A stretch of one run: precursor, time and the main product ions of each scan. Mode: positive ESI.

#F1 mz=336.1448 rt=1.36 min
mz = 220.0953 259.1089 273.1208 277.1197 291.0998 291.1347 292.1211 293.1519 301.1192 305.1159 319.0941 319.1312 319.1670 320.1145
RA = 1410 1625 1735 2656 2479 4248 1677 1483 1954 2443 1986 10000 1454 1750

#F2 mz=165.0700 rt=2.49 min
mz = 105.0697 109.0645 109.1006 119.0852 123.0437 123.0805 137.0593 137.0705 137.0967 141.0650 147.0799 147.0911 151.0620 165.0697
RA = 90 78 88 151 97 140 195 77 193 77 139 75 83 10000

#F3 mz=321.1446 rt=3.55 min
mz = 215.1077 245.1293 247.1086 259.1458 261.1254 271.1090 275.1075 275.1399 277.1564 285.1233 289.1204 303.1003 303.1414 321.1488
RA = 305 326 355 492 763 315 500 601 353 301 1218 679 4712 10000

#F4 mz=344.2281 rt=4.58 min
mz = 89.0600 130.0867 148.1127 158.0724 159.0804 200.9744 204.0788 284.9972 300.2316 316.1595 326.1501 344.2256
RA = 399 469 546 1541 1720 526 830 494 1093 530 387 10000

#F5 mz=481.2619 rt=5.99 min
mz = 437.2366 481.2626
RA = 54 10000

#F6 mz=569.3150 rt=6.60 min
mz = 568.3140 569.2037 569.2460 569.3335
RA = 494 576 1108 10000

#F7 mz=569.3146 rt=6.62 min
mz = 568.3140 569.2035 569.2455 569.3340
RA = 483 495 1212 10000

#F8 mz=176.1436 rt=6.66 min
mz = 120.0808 176.1436
RA = 10000 3955

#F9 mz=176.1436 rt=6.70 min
mz = 120.0808 176.1435
RA = 10000 3970

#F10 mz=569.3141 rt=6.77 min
mz = 564.8929
RA = 10000

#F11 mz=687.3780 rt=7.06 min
mz = 206.4765
RA = 10000

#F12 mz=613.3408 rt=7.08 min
mz = 612.3239 613.2149 613.2641 613.3647
RA = 446 458 1459 10000

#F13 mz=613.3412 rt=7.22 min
mz = 601.5344
RA = 10000

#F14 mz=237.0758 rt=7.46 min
mz = 149.0234 193.0496 209.0964 237.0734
RA = 2228 7710 253 10000

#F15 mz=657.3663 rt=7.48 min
mz = 656.3743 657.2297 657.2835 657.3950 657.5042
RA = 496 571 1509 10000 402

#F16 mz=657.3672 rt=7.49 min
mz = 656.3768 657.2290 657.2847 657.3975 657.5046
RA = 479 533 1798 10000 474

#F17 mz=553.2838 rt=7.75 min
mz = 495.2939
RA = 10000

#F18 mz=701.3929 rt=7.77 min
mz = 701.2416 701.3040 701.4280 701.5449
RA = 428 1973 10000 527

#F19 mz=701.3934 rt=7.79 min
mz = 700.4086 701.2415 701.3062 701.4290
RA = 336 581 2120 10000

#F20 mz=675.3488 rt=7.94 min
mz = 176.1071 177.1149 206.1180 216.1028 234.1131 601.2725 601.3700
RA = 10000 1473 2130 381 1067 1032 7598

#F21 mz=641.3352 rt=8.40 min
mz = 583.3460
RA = 10000

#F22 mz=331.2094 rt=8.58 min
mz = 229.1826 331.2101
RA = 158 10000

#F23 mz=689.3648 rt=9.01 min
mz = 135.0673 176.1072 177.1148 206.1173 216.1021 234.1131 601.2734 601.3713
RA = 309 10000 1405 2128 388 839 750 5513

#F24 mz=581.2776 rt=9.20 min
mz = 581.2071 581.2980 581.3911
RA = 1161 10000 416

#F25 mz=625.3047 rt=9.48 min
mz = 625.1768 625.2269 625.3283
RA = 538 1355 10000

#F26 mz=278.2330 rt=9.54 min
mz = 204.1025 218.0827 218.1178 232.1352 233.1341 246.0792 246.1114 260.1311 260.1679 263.1059
RA = 2976 5526 10000 4812 3287 3252 7220 3888 3312 3408

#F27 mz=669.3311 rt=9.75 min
mz = 669.1898 669.2454 669.3583
RA = 526 1472 10000

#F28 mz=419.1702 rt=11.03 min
mz = 107.0859 135.0808 197.0970 227.1442 243.1027 267.1401 281.1195 295.1355 327.1299 341.1391 375.1836 387.1508 401.1666 419.1747
RA = 1031 952 1018 877 916 998 898 1202 999 1479 1101 1279 914 10000

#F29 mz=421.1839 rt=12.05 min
mz = 69.0697 143.0340 149.0234 193.0496 217.0856 255.0875 261.1120 297.1503 305.0983 343.1559 421.1882
RA = 776 428 3738 10000 813 361 494 341 983 303 5381

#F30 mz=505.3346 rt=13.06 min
mz = 505.2420 505.2762 505.3498 505.4273
RA = 590 1071 10000 298

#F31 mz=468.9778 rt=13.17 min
mz = 169.0134 174.0678 175.0756 186.0161 296.0695 300.9718 324.0643 326.9516 327.0494 341.0653 342.0735 468.9785
RA = 2255 5073 1544 972 161 490 361 512 187 195 217 10000

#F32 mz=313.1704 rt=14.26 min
mz = 298.1452 313.1702
RA = 52 10000

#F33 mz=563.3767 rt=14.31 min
mz = 563.2668 563.3065 563.3947
RA = 538 1025 10000

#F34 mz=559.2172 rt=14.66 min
mz = 149.0235 150.0268 193.0498 199.0756 217.0862 255.0864 281.1023 341.0661 342.0695 359.0764 385.0923 386.0959 429.1183 430.1218
RA = 10000 1099 5630 2123 2277 1125 1257 3188 914 1404 3293 1036 2184 867

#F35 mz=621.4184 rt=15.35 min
mz = 149.0239
RA = 10000

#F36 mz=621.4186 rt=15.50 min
mz = 621.2919 621.3405 621.4412 621.5456
RA = 576 1263 10000 363

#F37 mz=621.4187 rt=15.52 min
mz = 621.2919 621.3414 621.4413 621.5454
RA = 587 1293 10000 353

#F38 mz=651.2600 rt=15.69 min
mz = 336.1210 337.1242 338.1267
RA = 7285 10000 6309

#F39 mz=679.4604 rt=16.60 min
mz = 206.4805
RA = 10000

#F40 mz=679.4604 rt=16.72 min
mz = 186.1245
RA = 10000

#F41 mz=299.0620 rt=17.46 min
mz = 149.0237 157.1020 171.1176 197.0969 211.1127 211.1496 225.0929 225.1283 239.1081 239.1429 253.1965 271.1132 281.1567 282.1464
RA = 5017 6433 6387 5814 5785 6467 6151 6951 7693 10000 5161 5437 7422 8418

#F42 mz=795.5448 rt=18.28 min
mz = 104.1069
RA = 10000

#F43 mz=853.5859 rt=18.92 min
mz = 104.1074 184.0738
RA = 10000 6149

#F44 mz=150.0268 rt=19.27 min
mz = 66.0420 94.0367 112.0471 121.0284 122.0319 150.0271
RA = 91 83 76 192 1165 10000

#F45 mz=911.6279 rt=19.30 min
mz = 911.5087 911.6934 911.8555
RA = 3301 10000 772

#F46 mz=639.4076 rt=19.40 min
mz = 111.0418 127.0367 155.0683 171.0628 184.0736 185.0773 199.0941 215.0885 243.1208 271.1508 287.1478 375.2041 553.3162 554.3190
RA = 2550 2357 3341 5903 10000 4301 8218 2702 6008 5318 6397 4373 9434 3004

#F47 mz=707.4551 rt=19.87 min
mz = 184.0742 439.5302 606.0840
RA = 10000 6758 7116

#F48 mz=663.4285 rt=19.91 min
mz = 184.0733 657.8605
RA = 10000 2366

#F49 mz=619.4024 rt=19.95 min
mz = 619.2778 619.3253 619.4280 619.5284
RA = 622 1399 10000 401

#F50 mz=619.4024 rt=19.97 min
mz = 619.2776 619.3259 619.4286 619.5265
RA = 586 1459 10000 423

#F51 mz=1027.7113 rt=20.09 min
mz = 54.0576 56.0253 117.8735 118.9955 136.9297 181.1385 182.8391 285.2523 317.0580 581.9048 964.5245
RA = 7795 8163 7989 8869 8993 8377 7684 7919 10000 9785 8225

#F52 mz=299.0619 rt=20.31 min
mz = 239.1451 257.1317 271.1493 281.1911 284.1219 284.1580
RA = 6686 6106 5827 6090 10000 6267

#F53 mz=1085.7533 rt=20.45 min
mz = 193.0503 245.8371 806.2238 841.1389 857.1732 883.2675
RA = 6453 6467 10000 6472 7213 7514

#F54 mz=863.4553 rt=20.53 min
mz = 64.9816 104.1068 117.0548 142.9389 156.0559 158.0703 160.0967 184.0735 393.1596 395.2232 521.2978 693.4280 707.9315 737.4268
RA = 3396 6472 2994 3017 3521 3516 9705 8968 5127 8571 7565 8531 3292 10000

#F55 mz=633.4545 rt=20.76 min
mz = 633.3251 633.3736 633.4789 633.5847
RA = 500 1215 10000 356

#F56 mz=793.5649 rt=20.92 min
mz = 86.0963 184.0734 199.1807 206.0651 227.1761 228.1793 340.2594 341.2658 408.3287
RA = 3034 2955 4678 2157 10000 1705 6246 2744 1221

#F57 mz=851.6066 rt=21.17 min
mz = 397.1448
RA = 10000

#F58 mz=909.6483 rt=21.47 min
mz = 369.3767 504.1554
RA = 10000 9961

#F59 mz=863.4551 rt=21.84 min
mz = 321.1693 351.1946 365.1571 393.1557 393.2412 394.2465 395.2197 396.2244 477.2704 521.2889 694.4350 737.4207 738.4258 819.4839
RA = 1124 1607 3709 937 4785 1313 10000 3620 1184 2465 901 1983 2316 934

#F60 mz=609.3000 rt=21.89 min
mz = 461.2279 462.2338 463.2386 475.2428 547.2709 548.2898 549.1710 549.2096 549.2927 550.2960 581.3062
RA = 844 1193 959 323 601 2355 517 1003 10000 515 332

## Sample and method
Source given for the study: environmental samples
Acquired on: Q Exactive
Preparation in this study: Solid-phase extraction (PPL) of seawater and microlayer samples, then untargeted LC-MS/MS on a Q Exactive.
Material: total organic matter
Extract: solid-phase extraction (PPL)
Setting: seaspray mesocosm
Data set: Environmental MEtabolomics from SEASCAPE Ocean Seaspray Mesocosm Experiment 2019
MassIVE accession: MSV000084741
